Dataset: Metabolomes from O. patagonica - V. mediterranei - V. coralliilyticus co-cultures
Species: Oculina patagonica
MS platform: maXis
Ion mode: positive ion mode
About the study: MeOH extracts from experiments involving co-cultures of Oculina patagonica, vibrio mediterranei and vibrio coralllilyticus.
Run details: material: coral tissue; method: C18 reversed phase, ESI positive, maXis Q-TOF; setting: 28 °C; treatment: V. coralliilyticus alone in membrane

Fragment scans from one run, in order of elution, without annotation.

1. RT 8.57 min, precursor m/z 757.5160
757.5231:999 237.0830:165 186.1204:162 323.2125:162 447.2963:151 536.3387:149 658.5341:146 366.1358:143 474.6530:135 423.2517:132

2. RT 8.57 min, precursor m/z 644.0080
262.2499:999 518.4934:981 500.4786:902 644.0128:690 476.3574:561 181.1618:513 171.0215:469 472.9659:442 190.9021:407 641.9077:385

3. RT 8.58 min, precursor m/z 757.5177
757.5276:999 302.7128:122 629.0419:121 162.0284:120 131.0318:113 349.2845:107 754.6357:100 754.4344:93 306.1709:92 254.8236:87

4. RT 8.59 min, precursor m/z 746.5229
184.0735:999 233.1746:284 157.1205:254 242.1275:217 431.2946:211 573.4557:205 744.5032:186 545.3572:165 746.5301:146 389.2628:144

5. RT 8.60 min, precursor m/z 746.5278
184.0720:999 505.3348:202 117.0920:151 389.2495:150 194.9974:140 563.3774:131 331.2075:119 744.6309:98 197.1145:97 313.1958:96

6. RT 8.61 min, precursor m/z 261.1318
261.1312:999 131.0481:166 200.0535:109 172.9901:105 203.0485:96 213.8872:95 259.1051:45

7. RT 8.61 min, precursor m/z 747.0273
184.0726:999 117.0918:351 505.3396:284 621.4211:265 561.3679:229 177.1203:213 277.2760:198 175.1314:195 128.0666:167 331.2093:162

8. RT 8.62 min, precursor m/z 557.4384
557.4362:999 435.2027:142 229.0994:119 169.1054:109 284.8111:94 218.9846:88 429.3222:87 362.7884:84 554.0393:76 244.0042:73

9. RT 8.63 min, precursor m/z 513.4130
513.4155:999 251.0673:87 334.2674:85 510.8319:85 146.9151:81 223.0456:80 258.9776:60 314.8496:58 464.5227:55

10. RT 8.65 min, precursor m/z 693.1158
693.1141:999 176.0092:197 135.1146:190 190.9029:181 134.1103:179 139.1552:170 358.2117:165 417.0174:163 415.2852:158 123.1176:150

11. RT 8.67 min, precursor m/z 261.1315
261.1311:999 225.0489:185 183.0984:179 181.0282:162 164.0556:144 149.0953:136 202.1248:130 231.2617:116 174.0926:67

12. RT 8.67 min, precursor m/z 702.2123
355.0711:999 299.0613:431 223.0642:409 359.0311:371 356.0719:353 285.0103:280 341.0200:226 429.0928:172 225.0426:165 281.0521:160

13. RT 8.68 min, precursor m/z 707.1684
707.1684:999 357.0706:69 355.0695:50 356.0736:47 299.0657:33 223.0622:28 359.0241:27 300.0637:26 301.0600:25 281.0507:25

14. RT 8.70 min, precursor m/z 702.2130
355.0708:999 223.0654:387 299.0625:366 285.0109:297 359.0314:279 356.0723:264 341.0196:247 225.0440:229 281.0517:194 267.0016:187

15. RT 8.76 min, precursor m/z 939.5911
939.5966:999 472.2328:36 661.4030:29 360.2412:24 201.0194:24 416.1843:24 433.8247:21 900.0016:20 454.2263:19 566.2401:19

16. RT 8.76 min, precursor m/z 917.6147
415.1766:999 471.2337:962 527.2961:478 472.2335:307 416.1791:247 619.2992:193 581.2375:184 732.4069:157 528.3148:154 675.3446:142

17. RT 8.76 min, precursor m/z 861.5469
415.1779:999 527.3060:841 471.2343:801 563.2336:375 472.2304:255 581.2371:211 528.2988:167 583.3587:151 472.2620:149 675.3733:140

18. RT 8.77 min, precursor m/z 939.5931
939.5875:999 584.8278:63 482.2505:63 162.8819:62 189.0529:60 612.4108:54 622.0345:54 676.4596:49 415.1870:49 460.7617:47

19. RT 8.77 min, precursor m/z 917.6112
527.2968:999 415.1759:942 471.2318:718 528.2971:318 472.2474:294 731.4064:274 637.2994:248 620.3492:219 257.1626:208 441.4254:206

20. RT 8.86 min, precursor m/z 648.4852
140.0381:999 392.2397:448 374.2307:303 135.0834:219 96.0890:202 141.0368:197 217.0459:186 634.9465:171 646.9197:162 256.8228:154

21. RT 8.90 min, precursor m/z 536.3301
253.0430:999 365.1663:967 309.1066:755 366.1717:290 318.7802:218 282.2836:201 499.2721:199 226.0440:186 381.7985:167 335.8104:166

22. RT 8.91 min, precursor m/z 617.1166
617.1237:999 300.0661:53 299.0594:51 477.9929:51 301.0587:49 357.0705:45 540.0097:43 209.0300:35 558.0033:35 277.1721:33

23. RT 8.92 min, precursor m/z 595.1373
299.0594:999 281.0493:625 355.0685:558 285.0073:312 223.0631:277 225.0425:271 356.0692:271 300.0600:186 227.0402:143 266.9979:138

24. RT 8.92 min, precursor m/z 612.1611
355.0694:999 299.0638:951 223.0648:781 225.0418:706 281.0502:523 356.0684:434 207.0329:369 300.0591:276 266.9994:232 357.0660:175

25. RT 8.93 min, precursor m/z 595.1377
299.0626:999 281.0507:586 225.0421:514 355.0725:430 223.0666:333 300.0638:240 285.0085:197 301.0593:191 356.0673:136 283.0421:134

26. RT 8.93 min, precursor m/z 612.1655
223.0638:999 299.0616:851 281.0477:708 355.0675:677 225.0457:544 207.0333:290 300.0605:257 357.0614:209 301.0567:179 356.0746:162

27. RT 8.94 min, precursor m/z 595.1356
299.0652:999 225.0465:651 355.0714:492 223.0669:408 281.0511:391 285.0100:259 300.0661:253 224.0686:157 356.0698:139 226.0496:136

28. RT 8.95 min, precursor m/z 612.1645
355.0706:999 299.0661:759 223.0623:645 281.0492:602 225.0429:437 300.0607:257 207.0333:219 356.0702:186 224.0694:160 282.0489:155

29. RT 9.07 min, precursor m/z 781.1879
781.1840:999 357.0671:154 355.0677:134 356.0690:96 223.0630:94 359.0287:82 225.0419:79 299.0609:79 360.0293:78 281.0521:74

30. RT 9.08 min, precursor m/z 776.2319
355.0717:999 356.0719:358 299.0632:329 223.0645:318 371.1030:271 341.0176:211 281.0520:201 429.0918:193 359.0296:192 285.0098:166
